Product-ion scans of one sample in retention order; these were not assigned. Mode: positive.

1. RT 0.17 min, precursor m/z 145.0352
strong (>30%): 84.960 122.019
medium (5-30%): 102.970 120.981 121.966
weak (<5%): 56.965 62.930 85.963 86.097 86.956 97.008 98.096 99.044 118.968 127.039 135.008 138.992

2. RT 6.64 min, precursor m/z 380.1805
strong (>30%): 336.191 380.181
medium (5-30%): 337.194
weak (<5%): 90.977

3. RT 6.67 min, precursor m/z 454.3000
strong (>30%): 90.977 454.301
medium (5-30%): 50.769 54.778 69.542 69.848 70.397 74.400 138.883 162.324

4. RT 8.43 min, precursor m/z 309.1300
strong (>30%): 90.977 309.131
medium (5-30%): 86.959 156.841 188.007

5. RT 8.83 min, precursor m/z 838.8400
strong (>30%): 90.977 158.964 226.952
medium (5-30%): 362.929 430.915
weak (<5%): 84.889 95.971 119.901 229.789 615.905 699.804

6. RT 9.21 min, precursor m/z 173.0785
strong (>30%): 173.079
medium (5-30%): 86.096 130.040 130.061
weak (<5%): 128.991

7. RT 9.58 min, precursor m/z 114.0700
strong (>30%): 114.066
medium (5-30%): 58.066 59.061 72.081 86.071 104.082
weak (<5%): 53.974 73.076

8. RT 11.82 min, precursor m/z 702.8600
strong (>30%): 90.977 158.964 226.952
medium (5-30%): 362.927
weak (<5%): 227.955 294.938 430.913

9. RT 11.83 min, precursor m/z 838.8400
strong (>30%): 90.977 158.964 226.952
medium (5-30%): 362.927 430.914
weak (<5%): 227.955 294.939

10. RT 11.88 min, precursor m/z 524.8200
strong (>30%): 184.889 252.876 320.864
weak (<5%): 253.875 321.863 396.128 413.377

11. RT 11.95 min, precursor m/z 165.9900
strong (>30%): 84.960
medium (5-30%): 102.970 115.964 120.081 120.981 143.997
weak (<5%): 56.965 113.964 116.972 124.087 125.986 126.972 133.975

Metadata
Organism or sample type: Homo sapiens
MS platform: Q Exactive
Preparation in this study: Stool (about 30 mg) extracted; C18 reversed-phase LC-MS/MS, positive mode, Q Exactive; 5 µL injection.
Sample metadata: method: C18 reversed-phase, positive mode, Q Exactive; clinical group: inflammatory bowel disease; material: feces
Dataset: SEED - Hyperbaric
